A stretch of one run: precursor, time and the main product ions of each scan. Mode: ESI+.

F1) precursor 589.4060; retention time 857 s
64.978[22]
175.137[12]
195.118[19]
227.205[21]
263.232[13]
330.226[16]
443.230[12]
445.421[18]
449.342[22]
504.181[13]
549.451[14]
549.486[12]
571.498[17]
589.415[100]

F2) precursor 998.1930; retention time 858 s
271.171[13]
291.222[8]
374.108[8]
435.293[12]
593.362[9]
715.466[10]
878.591[66]
916.760[7]
964.657[10]
965.116[7]
981.538[8]
982.085[7]
998.195[100]

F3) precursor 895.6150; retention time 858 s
235.077[3]
312.261[4]
461.332[3]
493.395[4]
787.625[5]
795.458[7]
799.492[5]
848.565[5]
851.389[7]
854.624[4]
860.565[4]
879.671[5]
895.624[100]

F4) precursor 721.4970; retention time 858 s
115.070[68]
117.090[55]
363.312[48]
449.246[58]
573.867[60]
596.529[100]
650.482[50]
681.360[52]

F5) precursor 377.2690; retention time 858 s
111.077[30]
123.027[31]
146.100[38]
159.101[31]
177.060[38]
177.072[100]
191.086[36]
191.093[42]
192.092[31]
197.091[33]
215.082[30]
237.154[39]
247.154[48]
259.084[38]
272.172[39]
273.257[39]
333.182[92]
360.233[39]

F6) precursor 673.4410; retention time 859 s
185.089[100]
213.211[50]
221.188[55]
228.114[97]
295.059[76]
351.227[47]
387.371[66]
404.284[58]
427.355[74]
452.542[66]
510.423[50]
561.853[47]
565.359[74]
614.532[58]
647.862[55]

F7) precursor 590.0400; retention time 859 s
133.053[53]
193.068[68]
211.084[68]
348.219[47]
355.076[82]
393.342[47]
449.326[53]
465.311[100]
530.470[53]

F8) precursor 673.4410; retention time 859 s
116.051[36]
117.094[60]
173.112[40]
272.196[36]
293.225[40]
300.244[73]
342.294[42]
395.242[35]
424.309[38]
457.365[49]
482.379[49]
498.243[65]
511.489[100]
540.788[53]
557.442[36]
567.063[36]
588.503[36]
616.447[38]

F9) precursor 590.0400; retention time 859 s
249.194[50]
391.322[100]
396.402[53]
400.311[58]
421.230[81]
442.305[53]
509.783[56]
513.253[50]
523.071[56]

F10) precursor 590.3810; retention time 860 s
69.998[41]
100.052[45]
113.107[55]
127.115[45]
211.094[82]
321.752[41]
369.123[70]
504.383[55]
551.318[45]
573.547[100]
586.316[91]

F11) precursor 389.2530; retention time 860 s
113.016[52]
172.116[37]
176.061[75]
177.057[32]
187.074[36]
189.075[39]
219.092[32]
220.125[41]
231.106[39]
246.150[50]
290.177[36]
316.233[57]
329.228[37]
332.236[36]
347.333[39]
354.235[36]
369.030[41]
389.251[100]

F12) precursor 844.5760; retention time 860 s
264.168[4]
281.058[7]
283.303[5]
381.164[4]
470.214[4]
483.353[4]
498.797[4]
512.327[4]
545.327[5]
614.445[4]
645.511[7]
735.450[4]
743.984[6]
745.840[5]
760.577[5]
803.565[4]
809.528[4]
844.579[100]

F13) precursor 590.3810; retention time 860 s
95.085[48]
135.121[48]
163.114[43]
187.122[45]
191.146[91]
197.078[45]
250.900[41]
271.153[45]
287.220[48]
310.315[84]
335.199[43]
419.363[41]
456.912[100]
461.387[52]
525.077[93]
572.524[64]

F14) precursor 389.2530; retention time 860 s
119.084[32]
153.032[26]
155.027[25]
159.119[37]
176.067[44]
203.088[28]
203.098[100]
205.082[32]
230.107[40]
233.124[34]
239.252[32]
245.145[42]
257.136[25]
259.154[67]
288.184[28]
301.200[38]
329.146[26]
371.281[40]

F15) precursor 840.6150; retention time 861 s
176.140[5]
215.158[9]
257.156[4]
424.223[4]
456.265[4]
468.354[4]
558.413[5]
559.434[5]
564.387[4]
593.576[4]
621.278[4]
622.220[9]
655.131[4]
744.548[9]
760.560[5]
784.466[5]
804.600[4]
840.612[100]

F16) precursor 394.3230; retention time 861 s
148.030[65]
175.151[59]
196.123[59]
203.073[59]
213.160[62]
214.094[74]
223.151[74]
249.261[68]
262.264[62]
264.158[56]
265.189[65]
269.029[56]
279.083[59]
285.121[71]
291.108[71]
349.317[59]
366.330[100]
376.346[53]

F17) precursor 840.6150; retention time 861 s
159.143[12]
161.115[8]
221.085[32]
237.217[8]
385.171[10]
488.366[11]
492.048[9]
561.834[13]
581.121[13]
606.478[9]
611.080[16]
614.368[12]
739.418[9]
835.007[9]
840.617[100]

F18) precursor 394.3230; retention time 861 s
54.917[67]
89.057[48]
109.096[57]
145.017[48]
170.099[62]
185.042[43]
193.090[64]
229.194[57]
291.124[93]
308.216[43]
312.332[57]
314.117[100]
338.253[43]
348.247[69]
361.107[98]
389.447[45]

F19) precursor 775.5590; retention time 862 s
147.117[4]
286.110[4]
301.073[5]
357.074[4]
365.136[4]
381.096[11]
479.292[4]
574.438[7]
649.994[17]
691.531[7]
703.762[7]
730.467[4]
731.411[13]
775.568[100]

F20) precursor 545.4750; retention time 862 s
165.047[70]
225.871[100]
233.016[70]
266.222[87]
305.143[70]
361.216[80]
363.153[63]
482.228[90]
500.308[73]
517.275[67]
527.434[70]
528.999[73]

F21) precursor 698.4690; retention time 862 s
112.071[51]
139.039[51]
192.082[100]
195.067[72]
357.155[100]
383.323[51]
441.298[64]
477.462[74]
508.748[46]
531.406[74]
533.650[59]
614.510[72]
659.371[51]
675.440[62]
681.658[69]
685.891[74]

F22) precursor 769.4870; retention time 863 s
169.089[46]
238.132[62]
242.083[48]
277.224[67]
283.266[54]
314.246[37]
354.734[94]
373.132[32]
540.348[40]
601.030[65]
669.367[32]
693.474[35]
694.501[40]
724.426[41]
724.443[33]
725.463[100]
746.160[40]
769.490[65]

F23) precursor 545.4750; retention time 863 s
159.084[51]
162.083[54]
163.117[77]
210.183[49]
223.064[51]
288.134[56]
295.162[59]
306.242[49]
317.197[62]
357.154[100]
405.203[46]
426.280[51]

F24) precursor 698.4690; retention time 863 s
117.093[29]
124.086[24]
175.126[42]
250.115[29]
307.203[24]
313.204[30]
378.731[100]
397.190[24]
407.350[21]
413.192[25]
428.475[24]
445.267[21]
518.344[27]
653.448[21]
657.446[24]
681.527[24]

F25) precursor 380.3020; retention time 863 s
179.114[71]
197.040[49]
216.070[35]
236.039[41]
240.192[59]
278.085[51]
280.093[47]
293.144[61]
299.186[39]
310.250[49]
341.012[41]
362.167[100]

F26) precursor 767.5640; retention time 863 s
109.105[9]
115.076[5]
178.124[6]
375.222[5]
396.230[7]
453.316[20]
489.408[5]
512.301[7]
518.431[7]
533.357[7]
566.914[6]
681.416[5]
686.965[5]
705.174[5]
706.517[5]
717.467[7]
721.480[11]
767.573[100]

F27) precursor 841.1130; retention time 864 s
267.182[11]
332.261[6]
412.315[5]
430.328[6]
591.408[5]
592.890[7]
662.675[10]
684.631[12]
691.956[5]
766.307[4]
771.738[6]
777.386[6]
804.498[5]
804.591[5]
841.123[100]

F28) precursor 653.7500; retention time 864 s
117.961[29]
273.098[33]
302.712[38]
310.878[30]
324.200[43]
329.109[32]
423.310[49]
453.299[29]
500.278[100]
527.284[44]
596.362[30]
608.394[94]
609.364[32]
612.366[32]
613.463[32]
615.460[43]
624.382[29]

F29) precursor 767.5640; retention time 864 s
186.125[4]
301.161[3]
367.262[3]
378.119[3]
380.239[3]
384.222[4]
437.208[5]
455.500[3]
625.439[3]
637.415[3]
697.960[5]
706.987[5]
722.455[5]
723.494[8]
726.620[3]
767.566[100]

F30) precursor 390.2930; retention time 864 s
137.044[30]
149.025[37]
160.133[39]
161.038[29]
163.053[34]
175.059[26]
178.070[26]
190.077[30]
204.102[55]
215.172[30]
222.127[33]
244.149[42]
260.161[36]
354.326[40]
390.290[100]

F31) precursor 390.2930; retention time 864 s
95.081[73]
107.088[94]
111.078[61]
113.108[73]
117.073[73]
182.999[100]
203.089[61]
205.972[70]
213.121[79]
332.242[61]

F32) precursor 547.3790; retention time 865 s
92.057[7]
193.013[17]
219.183[5]
234.185[4]
263.109[4]
282.254[4]
305.140[100]
306.147[16]
406.225[6]
417.243[5]
501.209[6]

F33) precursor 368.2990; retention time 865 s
107.044[44]
122.072[56]
123.077[44]
125.027[51]
126.099[70]
135.115[44]
137.129[47]
163.111[63]
166.075[51]
207.139[49]
212.152[49]
227.082[100]
241.096[86]
249.141[47]
282.237[100]
285.189[60]
327.957[63]
340.199[49]

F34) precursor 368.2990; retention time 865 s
93.054[49]
109.103[90]
123.117[64]
173.092[59]
179.110[51]
190.154[46]
199.139[100]
248.929[51]
262.017[54]
265.106[59]
267.151[56]
368.299[97]

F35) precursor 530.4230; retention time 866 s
177.107[44]
187.078[37]
231.114[42]
298.088[100]
331.243[42]
355.182[87]
378.120[69]
424.836[50]
520.489[48]

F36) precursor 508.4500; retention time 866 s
100.076[7]
111.043[4]
128.065[15]
128.078[6]
182.148[5]
210.150[100]
211.147[7]
211.158[8]
217.200[7]
288.181[6]

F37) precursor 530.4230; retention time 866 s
73.028[76]
147.088[100]
153.073[83]
155.070[62]
182.103[86]
221.121[86]
235.120[69]
235.976[69]
302.207[90]
333.318[97]
343.147[93]
363.661[62]
489.395[65]
491.425[65]
513.259[62]
520.339[72]

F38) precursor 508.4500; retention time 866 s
100.075[11]
111.051[8]
128.069[7]
128.076[10]
182.155[23]
210.150[100]
210.177[5]
211.150[5]
211.160[4]

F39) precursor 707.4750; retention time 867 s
115.067[3]
251.176[5]
494.332[3]
555.387[6]
578.398[5]
580.629[6]
587.431[8]
607.386[6]
607.409[4]
615.409[8]
616.425[5]
644.521[5]
646.860[15]
663.431[7]
663.467[10]
666.156[4]
689.491[3]
707.473[100]

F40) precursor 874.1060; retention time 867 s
201.088[1]
239.940[1]
281.250[1]
441.285[1]
465.341[1]
483.267[2]
484.412[2]
519.001[1]
534.167[1]
546.389[1]
578.472[3]
597.521[1]
695.994[3]
717.632[1]
797.173[1]
839.553[1]
845.654[1]
874.098[100]

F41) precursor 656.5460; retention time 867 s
151.113[6]
217.154[5]
320.256[9]
423.406[4]
616.463[5]
638.486[5]
656.554[100]

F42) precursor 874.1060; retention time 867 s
347.205[1]
356.949[1]
407.218[1]
530.451[1]
553.384[1]
612.922[1]
630.452[1]
641.449[2]
645.916[1]
672.785[1]
674.683[1]
684.130[1]
730.524[1]
733.495[1]
815.693[1]
831.655[1]
858.489[2]
874.101[100]

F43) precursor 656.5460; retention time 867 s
101.093[8]
205.076[5]
221.136[4]
226.207[7]
237.990[7]
249.063[4]
318.238[4]
361.384[7]
458.372[4]
478.180[4]
556.379[5]
576.474[5]
585.018[5]
593.578[11]
598.399[5]
603.943[5]
641.490[5]
656.552[100]

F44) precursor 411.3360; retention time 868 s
85.104[42]
93.053[37]
107.090[78]
109.073[99]
121.098[44]
135.122[54]
149.129[46]
149.140[42]
161.097[58]
176.118[35]
189.164[51]
192.186[36]
229.160[37]
230.164[33]
275.274[100]
359.724[35]
371.159[53]
371.184[39]

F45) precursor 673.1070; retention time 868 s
89.062[59]
208.142[77]
225.076[41]
277.221[45]
367.264[45]
459.287[46]
460.264[45]
460.317[100]
466.382[32]
477.362[36]
531.525[43]
610.525[48]
611.910[55]
632.946[41]
638.489[32]

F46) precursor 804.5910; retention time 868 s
73.064[38]
93.065[38]
273.140[68]
289.142[53]
341.250[43]
440.274[60]
472.402[51]
519.320[60]
523.884[38]
547.374[53]
563.407[70]
664.416[55]
721.060[100]
759.557[38]
788.497[45]

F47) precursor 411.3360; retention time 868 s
81.068[89]
85.113[62]
91.057[70]
107.084[63]
119.085[58]
135.115[63]
135.126[91]
149.129[83]
159.115[86]
161.104[65]
163.112[63]
163.120[71]
175.105[78]
175.114[56]
213.173[77]
271.219[72]
275.273[100]
275.282[56]

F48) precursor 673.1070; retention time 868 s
193.096[58]
267.174[58]
318.971[47]
320.232[47]
353.157[53]
417.206[63]
581.347[47]
604.521[100]
630.734[76]
632.472[68]
660.484[50]
660.768[61]

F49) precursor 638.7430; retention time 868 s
97.100[5]
119.962[6]
131.091[9]
209.190[5]
281.053[4]
295.151[4]
354.339[4]
383.287[6]
433.204[5]
489.148[6]
598.262[5]
620.532[6]
621.519[4]
638.752[100]

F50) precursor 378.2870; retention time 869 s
90.063[50]
129.063[52]
163.152[45]
196.128[50]
264.171[45]
266.188[50]
267.187[52]
277.171[50]
278.188[50]
292.212[62]
305.231[100]
319.203[50]
320.191[60]
321.126[45]
348.266[48]
351.242[50]

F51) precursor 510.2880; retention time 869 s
132.080[11]
132.086[21]
133.084[26]
136.035[12]
180.188[26]
181.150[11]
192.015[13]
210.155[16]
248.165[100]
248.185[15]
262.026[17]
269.193[15]
274.276[12]
283.164[15]
283.181[13]
398.184[13]
412.493[12]

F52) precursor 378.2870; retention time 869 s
105.074[67]
113.064[19]
144.102[40]
151.098[44]
151.112[22]
164.152[21]
165.135[68]
177.162[24]
195.121[30]
201.092[27]
212.148[22]
251.173[18]
279.093[29]
279.102[100]
306.218[43]
318.994[23]
334.249[22]
378.283[90]

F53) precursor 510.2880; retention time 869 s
101.113[19]
132.079[19]
177.111[16]
204.116[27]
210.152[17]
221.085[35]
248.163[100]
248.179[38]
256.270[28]
274.173[15]
276.262[24]
282.187[15]
309.282[17]
398.196[15]
451.330[15]
469.051[15]
474.236[16]
480.420[21]

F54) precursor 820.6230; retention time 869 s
117.091[3]
165.119[3]
301.190[3]
380.247[3]
417.255[3]
462.250[3]
564.358[3]
590.393[5]
627.494[4]
669.921[4]
703.821[5]
717.555[4]
760.518[6]
784.580[4]
785.507[3]
786.573[5]
798.540[3]
820.630[100]

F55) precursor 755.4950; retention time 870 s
171.098[31]
332.964[100]
369.380[30]
391.229[31]
399.359[33]
427.323[39]
479.273[41]
691.468[38]
707.806[34]
710.597[74]
727.190[31]

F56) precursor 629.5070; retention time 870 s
223.024[100]
265.191[94]
285.116[66]
335.222[62]
409.978[56]
412.049[62]
429.295[66]
563.363[75]
589.509[75]
612.157[66]
613.388[66]

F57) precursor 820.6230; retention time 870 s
197.079[4]
247.819[5]
301.077[5]
366.190[8]
427.174[5]
429.170[5]
456.868[5]
563.421[5]
565.059[7]
612.399[8]
663.441[10]
676.542[5]
736.540[8]
741.481[6]
757.655[5]
820.626[100]

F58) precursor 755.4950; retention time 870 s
113.132[5]
173.970[6]
219.041[6]
449.394[5]
510.346[5]
561.366[6]
599.519[6]
629.493[8]
672.371[9]
686.783[9]
693.693[6]
728.504[14]
755.500[100]

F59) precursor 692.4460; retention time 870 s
121.097[62]
159.132[33]
191.111[100]
253.130[45]
281.152[38]
305.062[45]
327.267[56]
353.208[33]
399.246[35]
423.162[65]
494.729[53]
588.472[33]
612.903[35]
616.844[55]
639.479[42]
640.872[35]
659.752[45]
674.821[38]

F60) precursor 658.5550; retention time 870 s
307.261[27]
377.335[88]
391.245[45]
405.250[27]
459.280[87]
460.294[100]

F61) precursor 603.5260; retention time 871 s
190.053[100]
200.080[92]
245.039[72]
291.185[80]
322.265[76]
472.117[72]
500.230[92]
519.436[72]
542.458[76]
586.465[72]

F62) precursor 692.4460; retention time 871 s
111.049[29]
219.174[31]
287.167[29]
340.336[27]
356.220[36]
416.394[40]
493.344[29]
504.836[32]
558.774[29]
578.144[25]
590.457[36]
607.513[45]
640.492[25]
647.439[29]
648.549[31]
656.478[30]
673.568[100]
675.263[25]

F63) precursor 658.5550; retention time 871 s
129.055[11]
133.092[7]
177.113[7]
217.085[12]
223.146[7]
282.242[7]
358.970[12]
376.975[6]
400.309[7]
401.342[7]
459.284[6]
459.304[10]
459.938[11]
464.026[6]
611.332[8]
617.483[11]
630.356[10]
658.565[100]

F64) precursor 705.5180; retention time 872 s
174.147[100]
177.156[51]
277.145[54]
316.130[49]
339.200[54]
362.147[54]
406.394[57]
417.249[59]
431.375[76]
594.341[84]
606.423[54]
643.530[57]
649.402[54]
659.507[51]
663.448[57]
677.457[73]
678.119[59]
685.942[97]

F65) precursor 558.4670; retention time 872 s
149.101[100]
219.101[25]
220.134[61]
245.117[27]
280.137[24]
394.332[25]
437.416[35]
476.926[28]
478.731[27]
518.456[28]

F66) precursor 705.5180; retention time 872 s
101.073[2]
173.136[2]
211.091[1]
250.210[2]
291.222[2]
310.227[3]
339.309[2]
350.303[2]
403.188[1]
434.410[2]
491.353[3]
531.439[2]
535.382[2]
551.337[2]
687.443[3]
705.528[100]

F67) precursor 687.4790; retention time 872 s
89.061[6]
226.185[7]
231.160[5]
243.128[5]
247.097[5]
265.173[6]
341.265[6]
345.942[7]
363.965[7]
432.068[6]
462.106[5]
524.483[6]
587.296[5]
606.910[9]
621.412[6]
642.561[6]
661.413[7]
687.471[100]

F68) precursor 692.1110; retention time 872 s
173.150[26]
245.116[100]
282.251[39]
315.277[29]
363.203[59]
400.215[40]
405.271[54]
472.295[33]
527.394[36]
553.891[30]
561.702[39]
598.491[29]
610.920[30]
635.238[29]
648.321[27]
675.541[39]
687.382[53]

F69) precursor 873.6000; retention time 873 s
147.112[7]
272.172[7]
499.409[9]
592.983[11]
608.838[7]
640.515[7]
671.424[20]
692.457[10]
706.425[7]
810.346[18]
825.576[25]
833.130[10]
837.587[10]
868.798[8]
873.590[100]

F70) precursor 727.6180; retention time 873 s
164.113[17]
262.183[20]
276.195[30]
346.275[19]
374.310[100]
374.344[29]
375.290[27]
376.326[17]
391.331[16]
405.345[34]
419.357[73]
543.640[18]
554.403[24]
560.487[18]
610.146[16]
628.444[21]
686.433[27]
687.319[54]

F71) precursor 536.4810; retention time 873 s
83.082[7]
100.114[16]
107.971[8]
197.037[8]
260.101[7]
280.263[31]
281.050[7]
281.260[11]
281.271[10]
282.063[13]
298.254[16]
298.274[100]
299.277[30]
313.321[8]
366.367[22]
380.321[7]
495.377[7]
497.275[8]

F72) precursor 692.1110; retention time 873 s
169.048[100]
233.045[41]
285.239[41]
314.139[86]
364.934[59]
421.250[57]
449.276[52]
464.305[41]
531.447[57]
579.895[75]
619.415[43]
652.367[45]
657.575[43]
661.331[59]

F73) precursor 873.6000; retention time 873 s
91.050[3]
171.109[3]
268.863[2]
361.132[2]
480.802[2]
614.400[4]
676.036[2]
710.587[3]
778.118[4]
789.639[4]
838.517[3]
838.540[3]
845.621[3]
855.982[3]
873.595[100]

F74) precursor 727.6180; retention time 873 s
207.111[24]
262.181[78]
276.195[29]
277.199[25]
291.220[24]
305.178[32]
357.203[25]
370.305[30]
374.307[100]
375.307[78]
397.227[27]
405.352[71]
419.368[68]
420.362[38]
429.208[35]
503.310[26]
573.497[88]
574.511[29]

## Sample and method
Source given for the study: cover crops
Preparation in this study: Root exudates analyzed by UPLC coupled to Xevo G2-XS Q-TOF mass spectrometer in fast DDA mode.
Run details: material: root exudate
Dataset: CoverCrop RootExudates LCMS/MS DDA
Accession: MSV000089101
